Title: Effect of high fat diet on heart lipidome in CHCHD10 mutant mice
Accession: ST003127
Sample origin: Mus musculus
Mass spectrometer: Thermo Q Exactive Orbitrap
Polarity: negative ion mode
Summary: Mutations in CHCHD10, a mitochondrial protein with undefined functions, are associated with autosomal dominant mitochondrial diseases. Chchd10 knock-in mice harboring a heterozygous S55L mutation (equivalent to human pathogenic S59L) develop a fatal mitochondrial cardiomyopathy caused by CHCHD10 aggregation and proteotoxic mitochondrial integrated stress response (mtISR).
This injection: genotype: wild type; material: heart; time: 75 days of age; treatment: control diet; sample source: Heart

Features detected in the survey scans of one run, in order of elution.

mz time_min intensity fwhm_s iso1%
1017.4943 13.76 1.3e5 12 57
745.5040 13.76 1.2e5 29 -
838.5199 13.76 8.9e4 24 -
906.5081 13.76 5.7e4 20 -
854.4828 13.76 5.5e4 14 -
1034.4815 13.76 5.2e4 13 72
900.5170 13.76 5.1e4 19 -
821.5359 13.78 5.1e4 28 -
966.4963 13.80 1.3e5 13 70
837.4902 13.80 8.9e4 12 -
939.4784 13.80 5.5e4 12 51
834.5091 13.82 3.1e5 11 52
950.5101 13.82 2.0e5 13 40
1331.6011 13.82 1.4e5 13 62
1011.4789 13.82 5.8e4 12 55
1085.4817 13.82 5.1e4 13 -
1353.5822 13.82 4.8e4 12 64
719.5356 13.84 2.7e5 13 48
924.5773 13.84 1.8e5 13 70
665.2975 13.84 5.5e4 14 89
744.4926 13.86 6.1e4 13 -
722.4991 13.88 7.7e4 13 44
788.5248 13.88 6.2e4 18 -
787.5258 13.88 4.9e4 12 -
975.5261 13.92 7.8e4 13 -
840.5121 13.98 8.5e4 14 -
810.5088 14.00 1.2e5 12 57
907.4961 14.00 4.6e4 7 -
856.4969 14.02 6.8e4 11 -
839.5067 14.04 1.4e5 13 -
877.5424 14.04 4.7e4 7 66
761.4965 14.06 1.7e5 14 -
891.4797 14.06 4.4e4 6 -
828.4815 14.08 1.5e5 11 51
896.4687 14.08 5.5e4 10 54
588.4672 14.10 2.4e5 15 38
723.4616 14.10 7.3e4 14 45
948.5613 14.10 7.0e4 8 47
748.5132 14.12 1.4e5 22 46
1000.5048 14.12 8.8e4 24 76
716.4657 14.12 6.7e4 18 63
1017.4939 14.12 6.2e4 8 -
1044.5158 14.12 5.0e4 6 -
813.5389 14.14 1.3e5 9 -
976.5276 14.14 1.0e5 22 62
1095.5122 14.14 9.6e4 7 -
1146.5106 14.14 6.0e4 6 -
1094.4937 14.14 5.5e4 7 -
798.5293 14.16 5.4e5 12 48
1027.5255 14.16 2.2e5 22 51
1072.5048 14.16 2.2e5 19 -
1078.5232 14.16 1.9e5 19 79
994.5215 14.16 1.5e5 15 55
1089.4909 14.16 8.7e4 6 -
877.2148 14.16 4.6e4 10 -
1039.4870 14.16 4.3e4 6 -
959.5365 14.18 5.8e5 20 56
932.5206 14.18 3.0e5 20 60
927.5340 14.18 2.7e5 13 -
1026.5083 14.18 1.7e5 21 -
1024.4902 14.18 1.2e5 16 52
1576.1129 14.18 7.1e4 9 -
1091.4805 14.18 6.8e4 14 45
814.5378 14.20 5.7e5 14 -
1004.5188 14.20 4.9e5 17 59
816.5440 14.20 1.1e5 10 -
762.5409 14.20 7.7e4 12 -
218.7680 14.20 5.1e4 16 -
786.5064 14.22 1.3e5 14 59
875.6782 14.22 8.6e4 9 -
782.5335 14.22 7.3e4 16 -
1056.5281 14.22 7.3e4 13 -
926.5316 14.24 4.4e5 14 -
958.5223 14.24 4.3e5 16 -
218.6426 14.24 2.2e5 14 -
988.5394 14.24 1.5e5 16 64
1062.4987 14.24 1.4e5 22 -
928.5382 14.24 9.4e4 14 -
218.8935 14.24 8.8e4 15 -
875.2351 14.24 8.0e4 9 -
1065.4874 14.24 7.6e4 14 -
218.5198 14.24 6.6e4 10 -
1575.1071 14.24 5.5e4 9 -
893.5575 14.25 3.8e5 17 21
815.5427 14.25 2.9e5 9 -
1015.6400 14.25 1.0e5 19 -
473.2821 14.25 8.3e4 12 -
873.8907 14.25 6.4e4 13 -
874.4908 14.27 2.8e5 10 74
1022.4908 14.27 2.0e5 16 56
918.5877 14.27 9.4e4 13 -
1043.4962 14.27 5.7e4 6 -
294.1788 14.29 7.4e4 20 -
221.1543 14.29 7.3e4 19 -
1063.4989 14.29 6.1e4 17 -
1020.4928 14.31 1.3e5 16 86
1073.5078 14.31 1.2e5 19 34
854.4977 14.31 9.3e4 14 -
1140.4931 14.31 9.0e4 22 -
1088.4790 14.31 8.3e4 23 -
1090.4815 14.31 8.3e4 19 -
1016.6450 14.31 6.9e4 5 -
879.5769 14.31 6.7e4 8 -
990.5406 14.31 6.3e4 20 -
689.0053 14.31 5.3e4 5 -
1061.4909 14.33 1.1e5 23 -
309.1707 14.33 5.1e4 8 -
734.4767 14.35 4.6e5 12 47
731.4862 14.35 1.0e5 10 56
790.5025 14.35 5.8e4 9 -
379.2684 14.35 5.7e4 13 -
795.5150 14.37 1.3e5 15 69
632.4928 14.37 1.1e5 12 25
842.5394 14.37 6.8e4 5 -
955.4933 14.37 5.8e4 7 -
1146.5095 14.37 5.5e4 9 -
1017.4923 14.37 5.1e4 8 -
853.5794 14.39 6.6e4 13 -
802.4651 14.39 6.1e4 8 -
216.4966 14.39 4.8e4 7 -
745.5030 14.39 4.5e4 12 -
993.4932 14.41 3.3e5 10 51
977.5275 14.41 5.5e4 12 -
1094.4924 14.41 5.2e4 7 -
1129.4700 14.41 4.4e4 6 -
942.4961 14.43 3.9e5 12 58
915.4790 14.43 1.3e5 10 55
1010.4808 14.43 1.2e5 12 55
987.4774 14.43 1.2e5 13 71
214.3825 14.43 5.7e4 8 -
957.4425 14.43 5.6e4 9 -
861.4897 14.43 5.3e4 10 -
589.4701 14.43 4.9e4 10 -
998.4481 14.43 4.8e4 8 81
1307.5980 14.45 8.7e4 9 76
764.5135 14.45 6.9e4 10 -
1055.4621 14.45 6.5e4 9 -
894.5419 14.45 5.3e4 8 -
653.2964 14.45 4.9e4 9 -
882.5114 14.45 4.4e4 9 -
793.5025 14.47 5.7e5 12 52
1009.4741 14.47 8.4e4 20 -
895.4839 14.47 6.6e4 7 -
736.4929 14.49 2.5e5 13 53
878.4969 14.49 2.0e5 10 45
985.4594 14.49 6.1e4 15 -
299.9184 14.49 4.9e4 5 -
831.5012 14.49 4.7e4 10 -
893.5343 14.51 1.2e5 9 -
983.4598 14.51 1.0e5 19 -
1590.0541 14.51 6.3e4 10 80
804.5186 14.51 6.1e4 14 -
946.4830 14.51 4.9e4 16 -
968.5117 14.53 5.7e5 14 49
1019.5093 14.53 4.3e5 15 -
763.5070 14.53 2.8e5 17 -
941.4900 14.53 1.9e5 19 -
1003.4943 14.53 1.2e5 12 -
757.5030 14.53 6.5e4 19 -
864.5753 14.53 5.8e4 10 -
816.5171 14.53 5.7e4 13 -
821.5343 14.54 5.0e5 13 53
1037.5014 14.54 9.2e4 14 -
220.8857 14.54 8.6e4 12 -
634.8817 14.54 8.1e4 15 -
1050.4398 14.54 7.9e4 12 83
248.9214 14.54 7.9e4 20 -
1024.4627 14.54 4.9e4 12 -
799.5372 14.54 4.5e4 15 -
1035.4831 14.56 9.5e4 15 -
1028.4657 14.56 8.4e4 8 -
950.5914 14.56 8.2e4 13 -
981.5060 14.56 7.2e4 13 -
858.4749 14.56 5.6e4 11 -
1026.4685 14.56 4.8e4 12 -
912.4421 14.56 4.6e4 13 -
1020.5131 14.58 2.3e5 15 -
768.4974 14.58 2.0e5 13 68
916.5325 14.58 1.6e5 13 46
1271.7474 14.58 1.6e5 13 77
967.4955 14.58 1.5e5 14 -
1087.4953 14.58 1.4e5 15 66
846.4742 14.58 1.2e5 15 37
818.4511 14.58 9.8e4 11 -
1004.4981 14.58 7.1e4 6 -
958.4383 14.58 6.4e4 19 -
883.4189 14.58 6.0e4 11 -
1521.9914 14.58 4.7e4 7 87
947.4975 14.58 4.3e4 15 -
1030.4802 14.58 4.3e4 13 -
1013.4933 14.60 2.1e5 14 61
1036.4975 14.60 1.8e5 14 -
806.5345 14.60 1.4e5 18 48
1081.4813 14.60 1.2e5 15 52
791.5172 14.60 1.1e5 15 -
823.4897 14.60 1.0e5 12 27
890.4494 14.60 9.5e4 14 51
913.4576 14.60 9.3e4 14 36
1104.4840 14.60 7.9e4 15 -
819.5180 14.60 5.5e4 12 -
